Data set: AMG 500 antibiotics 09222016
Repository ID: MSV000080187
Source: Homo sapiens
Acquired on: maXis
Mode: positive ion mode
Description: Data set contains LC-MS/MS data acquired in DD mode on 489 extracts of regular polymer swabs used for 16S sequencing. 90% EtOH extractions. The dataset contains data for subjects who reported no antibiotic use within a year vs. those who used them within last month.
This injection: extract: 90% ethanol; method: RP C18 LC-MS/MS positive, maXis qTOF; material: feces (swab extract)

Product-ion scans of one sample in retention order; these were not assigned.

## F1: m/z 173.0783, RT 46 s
- intense (above 33% of base peak): 173.077
- moderate (8-33%): 84.958 86.095 102.972 120.984 121.102 122.040 128.108 143.074 143.998 148.976 149.943 162.006 167.974

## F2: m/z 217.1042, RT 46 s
- intense (above 33% of base peak): 217.104
- moderate (8-33%): 84.959 111.044 161.065 177.005 207.058
- faint (below 8%): 97.053 127.073 138.991 142.090 142.964 161.048 176.937 189.043

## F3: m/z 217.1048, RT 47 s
- intense (above 33% of base peak): 217.105
- moderate (8-33%): 97.059 98.975 102.971 111.083 119.973 122.046 128.951 144.077 161.071 173.081 179.061 200.993 207.054

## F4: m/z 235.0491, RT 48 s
- intense (above 33% of base peak): 84.958 102.968 204.072 205.015 207.050 235.047
- moderate (8-33%): 100.947 118.946 134.973 145.036 146.042 162.035 179.054 231.027

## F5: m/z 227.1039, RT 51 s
- intense (above 33% of base peak): 227.106
- moderate (8-33%): 114.969 161.066 177.021 181.949 205.090 225.064
- faint (below 8%): 77.061 115.940 118.944 137.016 145.018 148.061 189.047

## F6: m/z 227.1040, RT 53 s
- intense (above 33% of base peak): 227.104
- moderate (8-33%): 139.056 141.096 161.063 163.027 184.965 204.968
- faint (below 8%): 114.969 150.971 152.058 155.975 164.032 181.037 207.050

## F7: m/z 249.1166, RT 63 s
- intense (above 33% of base peak): 249.117
- moderate (8-33%): 103.051 117.091 137.012 163.028 181.022 183.080 189.048 198.930 199.049 216.926 227.105
- faint (below 8%): 208.090 219.003

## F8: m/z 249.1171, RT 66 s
- intense (above 33% of base peak): 249.119
- moderate (8-33%): 161.066 221.021
- faint (below 8%): 132.084 163.122 172.095 174.068 181.036 186.030 207.053 219.996 222.018 227.110 229.057

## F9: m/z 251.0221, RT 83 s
- intense (above 33% of base peak): 177.021 195.030 241.038 249.118
- moderate (8-33%): 110.067 123.084 160.033 181.038 182.995 195.001 197.047 200.070 223.045 224.026

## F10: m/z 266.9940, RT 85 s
- intense (above 33% of base peak): 192.996
- moderate (8-33%): 84.081 125.136 166.018 167.002 176.001 211.009 218.944 220.988 226.030 237.997 256.904 257.012 265.125

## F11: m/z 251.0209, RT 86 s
- intense (above 33% of base peak): 195.033 241.041
- moderate (8-33%): 117.090 133.089 152.952 159.014 193.086 194.943 205.017 213.052 222.044 223.023 239.008 249.119

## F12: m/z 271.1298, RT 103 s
- intense (above 33% of base peak): 271.128
- moderate (8-33%): 84.959 85.104 88.076 145.016 185.026 189.048 190.958 214.035 215.183 224.910 225.059 237.124 249.116

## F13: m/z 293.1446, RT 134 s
- intense (above 33% of base peak): 293.145
- moderate (8-33%): 95.086 166.109 167.896 175.098 187.030 200.007 205.019 210.961 214.936 215.020 227.961 235.995 269.854

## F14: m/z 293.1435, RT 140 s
- intense (above 33% of base peak): 293.143
- moderate (8-33%): 181.040 207.053 251.080
- faint (below 8%): 95.049 119.000 126.044 151.985 161.066 174.076 205.040 233.070 271.134 277.090

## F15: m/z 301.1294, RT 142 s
- intense (above 33% of base peak): 89.059 116.963 147.037 160.044 178.998 182.058 205.013 207.031 248.035
- moderate (8-33%): 130.088 133.091 194.018 222.015 263.065

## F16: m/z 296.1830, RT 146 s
- intense (above 33% of base peak): 89.059 124.081 133.085
- moderate (8-33%): 80.053 87.043 102.070 111.071 117.091 134.091 146.093 155.098 160.909 221.142 237.151

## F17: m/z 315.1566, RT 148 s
- intense (above 33% of base peak): 315.157
- moderate (8-33%): 89.058 181.039 207.053 233.069 251.081 277.093
- faint (below 8%): 139.052 161.064 163.029 183.078 205.095 218.100 225.063

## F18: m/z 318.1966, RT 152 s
- intense (above 33% of base peak): 89.060 133.085
- moderate (8-33%): 80.055 102.067 107.069 124.082 177.112
- faint (below 8%): 90.062 111.075 131.069 142.091 146.094 147.103 168.107

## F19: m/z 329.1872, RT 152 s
- intense (above 33% of base peak): 89.060 133.085
- moderate (8-33%): 134.086 144.075 166.088 177.110 188.105 221.138 283.174
- faint (below 8%): 90.062 153.090 178.116 239.146 329.190

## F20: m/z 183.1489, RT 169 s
- intense (above 33% of base peak): 156.138 159.967 183.146
- moderate (8-33%): 79.056 97.971 109.066 123.046 127.100 131.962 131.980 155.066 161.103 165.133 168.053

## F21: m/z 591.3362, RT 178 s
- intense (above 33% of base peak): 285.161 345.181 470.266 591.332
- moderate (8-33%): 89.057 124.078 133.088 166.086 199.130 211.121 343.167 344.173 346.186 589.310

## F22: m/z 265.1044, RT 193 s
- intense (above 33% of base peak): 265.108
- moderate (8-33%): 91.052 110.104 121.084 145.025 145.050 150.966 181.147 193.142 206.152 218.102 218.160 254.139 254.160

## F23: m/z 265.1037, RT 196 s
- intense (above 33% of base peak): 79.055 89.060 123.116 157.101 191.980 193.036 194.120 222.099 238.075 241.918 246.128 246.186 246.205 262.149

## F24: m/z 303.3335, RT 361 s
- intense (above 33% of base peak): 81.051 83.102 97.122 121.126 303.333
- moderate (8-33%): 79.071 91.073 93.090 95.069 95.105 119.108 123.106 131.112 133.132

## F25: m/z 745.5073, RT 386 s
- intense (above 33% of base peak): 311.294 745.508
- moderate (8-33%): 312.299
- faint (below 8%): 89.060 133.086 171.137 172.142 177.111 227.202 228.204 313.302 681.517 682.517 742.559

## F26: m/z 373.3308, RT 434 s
- intense (above 33% of base peak): 311.295
- moderate (8-33%): 85.099 95.084 109.100 312.291
- faint (below 8%): 81.068 99.119 105.044 111.104 123.118 143.084 267.271 313.262 316.240

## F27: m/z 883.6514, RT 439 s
- intense (above 33% of base peak): 227.200
- moderate (8-33%): 199.169 228.204 255.232
- faint (below 8%): 283.263 359.277

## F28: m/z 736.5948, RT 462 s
- intense (above 33% of base peak): 227.200 736.596
- moderate (8-33%): 367.356
- faint (below 8%): 89.059 133.085 143.103 171.137 199.168 228.205 255.231 283.266 311.297 312.301 368.363

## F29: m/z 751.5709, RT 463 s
- intense (above 33% of base peak): 227.200
- moderate (8-33%): 199.167 228.204 255.230

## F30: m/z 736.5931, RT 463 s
- intense (above 33% of base peak): 227.200 736.593
- moderate (8-33%): 143.105 311.295
- faint (below 8%): 95.088 171.137 199.161 228.203 255.233 283.259 312.300 367.357 368.354 733.479

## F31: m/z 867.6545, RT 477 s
- intense (above 33% of base peak): 98.984 227.200 255.232
- moderate (8-33%): 116.995 199.169 267.172 283.263 435.359
- faint (below 8%): 228.203 256.235 268.173 284.267 436.363

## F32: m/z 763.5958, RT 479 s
- intense (above 33% of base peak): 227.200 255.231
- moderate (8-33%): 228.203 256.235

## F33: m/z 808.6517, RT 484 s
- intense (above 33% of base peak): 808.652
- moderate (8-33%): 227.200 255.231
- faint (below 8%): 133.086 171.137 199.170 228.202 256.235 283.264 311.293 359.283 371.337 804.548 806.614

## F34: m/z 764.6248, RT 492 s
- intense (above 33% of base peak): 764.624
- moderate (8-33%): 227.200 255.232
- faint (below 8%): 171.137 199.169 228.202 256.235 259.190 283.259 309.275 310.282 311.288 422.412 762.606

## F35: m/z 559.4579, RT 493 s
- intense (above 33% of base peak): 227.200
- moderate (8-33%): 171.137 199.169 228.205 255.234 283.263
- faint (below 8%): 95.086 172.140 200.175 270.284 538.520 539.531 556.524 557.538

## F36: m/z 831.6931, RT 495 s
- intense (above 33% of base peak): 283.263 311.294
- moderate (8-33%): 284.267 312.298

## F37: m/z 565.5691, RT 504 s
- intense (above 33% of base peak): 282.279 310.311 565.570
- moderate (8-33%): 281.296 283.281 299.305 309.324 311.313 327.339
- faint (below 8%): 81.071 264.269 310.267 328.349 547.552

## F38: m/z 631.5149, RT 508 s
- intense (above 33% of base peak): 227.200 255.232
- moderate (8-33%): 228.204 256.235
- faint (below 8%): 199.169 283.262

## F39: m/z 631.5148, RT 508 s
- intense (above 33% of base peak): 227.200 255.232
- moderate (8-33%): 228.203 256.235
- faint (below 8%): 199.169 283.263

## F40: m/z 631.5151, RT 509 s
- intense (above 33% of base peak): 227.201 255.232
- moderate (8-33%): 228.204 256.235
- faint (below 8%): 199.170 283.263

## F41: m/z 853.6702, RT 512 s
- intense (above 33% of base peak): 227.201 255.232 283.263 853.675
- moderate (8-33%): 228.204 284.266
- faint (below 8%): 199.171 229.209 256.237 285.274 311.292 312.299 807.993 849.729

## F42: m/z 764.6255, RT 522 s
- intense (above 33% of base peak): 227.200 255.232 283.263 764.626
- moderate (8-33%): 199.168 228.203 284.268 311.295
- faint (below 8%): 283.217 309.275 312.299

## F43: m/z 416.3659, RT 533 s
- intense (above 33% of base peak): 151.075 416.365
- moderate (8-33%): 123.079 150.066 152.083 177.090 191.107
- faint (below 8%): 107.050 149.136 163.074 173.095 189.091 205.127 414.297

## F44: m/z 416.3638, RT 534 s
- intense (above 33% of base peak): 151.075 416.365
- moderate (8-33%): 123.080 150.067 152.078 177.091 191.106 205.122
- faint (below 8%): 122.073 163.077 164.081 176.084 219.135 341.285

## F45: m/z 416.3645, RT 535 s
- intense (above 33% of base peak): 151.075 416.364
- moderate (8-33%): 150.067 152.080 177.090 191.106
- faint (below 8%): 123.081 164.081 165.089 189.128 205.122 219.137 323.274 414.382

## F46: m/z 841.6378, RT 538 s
- intense (above 33% of base peak): 841.639
- faint (below 8%): 227.201 228.204 255.232 256.234 283.262 284.266 297.278 309.279 311.294 312.300 837.687 838.624 838.688

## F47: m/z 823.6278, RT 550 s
- intense (above 33% of base peak): 823.627
- moderate (8-33%): 820.688 821.684
- faint (below 8%): 87.045 227.200 228.197 255.229 283.265 309.278 310.279 311.291 359.294 549.245 821.550

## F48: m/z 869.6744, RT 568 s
- intense (above 33% of base peak): 869.673
- faint (below 8%): 283.264 284.265 309.290 311.293 312.299 433.239 459.212 533.264 592.259 593.277 613.430 865.722 866.731

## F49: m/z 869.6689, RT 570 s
- intense (above 33% of base peak): 869.670
- faint (below 8%): 283.262 284.269 312.294 459.209 460.223 461.239 533.262 534.259 592.260 593.278 594.280 865.707 866.718

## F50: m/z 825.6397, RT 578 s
- intense (above 33% of base peak): 825.639
- faint (below 8%): 271.158 283.264 284.261 285.265 309.260 569.397 713.632 821.697 823.020

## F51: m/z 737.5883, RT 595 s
- intense (above 33% of base peak): 737.590
- faint (below 8%): 95.087 142.097 175.129 283.265 284.260 309.278 323.287 391.383 425.287 482.336 715.983 734.002 735.485

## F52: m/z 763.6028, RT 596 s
- intense (above 33% of base peak): 763.605
- moderate (8-33%): 309.280
- faint (below 8%): 83.089 125.095 133.085 151.021 171.136 183.006 310.280 311.291 481.357 739.210 760.666 761.673

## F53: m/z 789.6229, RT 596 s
- intense (above 33% of base peak): 789.621
- faint (below 8%): 283.260 309.279 310.285 311.299 507.370 508.356 785.582 785.680 786.580 786.628 786.682 787.525 787.683

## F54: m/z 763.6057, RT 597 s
- intense (above 33% of base peak): 763.606
- moderate (8-33%): 309.278
- faint (below 8%): 123.118 133.082 167.066 227.196 259.242 283.264 284.270 310.281 481.350 706.643 760.673 761.676

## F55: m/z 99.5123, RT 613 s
- intense (above 33% of base peak): 88.003 96.010 97.011
- moderate (8-33%): 74.939 77.943 87.005 89.006 90.948 92.948 96.073 97.057 98.008

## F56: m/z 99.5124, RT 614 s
- intense (above 33% of base peak): 97.010
- moderate (8-33%): 87.004 88.004 96.007 98.006
- faint (below 8%): 78.999 90.946 92.947

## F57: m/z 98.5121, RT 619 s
- intense (above 33% of base peak): 87.005 96.009
- moderate (8-33%): 86.005 88.026

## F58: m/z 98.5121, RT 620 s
- intense (above 33% of base peak): 87.005 96.008
- moderate (8-33%): 90.947 95.010

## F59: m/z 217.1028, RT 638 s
- intense (above 33% of base peak): 217.105
- moderate (8-33%): 88.956 100.075 120.960 128.949 131.973 163.969 174.954 193.985 198.892
- faint (below 8%): 114.969 166.122

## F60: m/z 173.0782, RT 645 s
- intense (above 33% of base peak): 148.976 173.077
- moderate (8-33%): 104.009 125.959 130.967 131.927 143.977 149.978 150.013 154.970
- faint (below 8%): 90.901 113.942 121.952 141.959
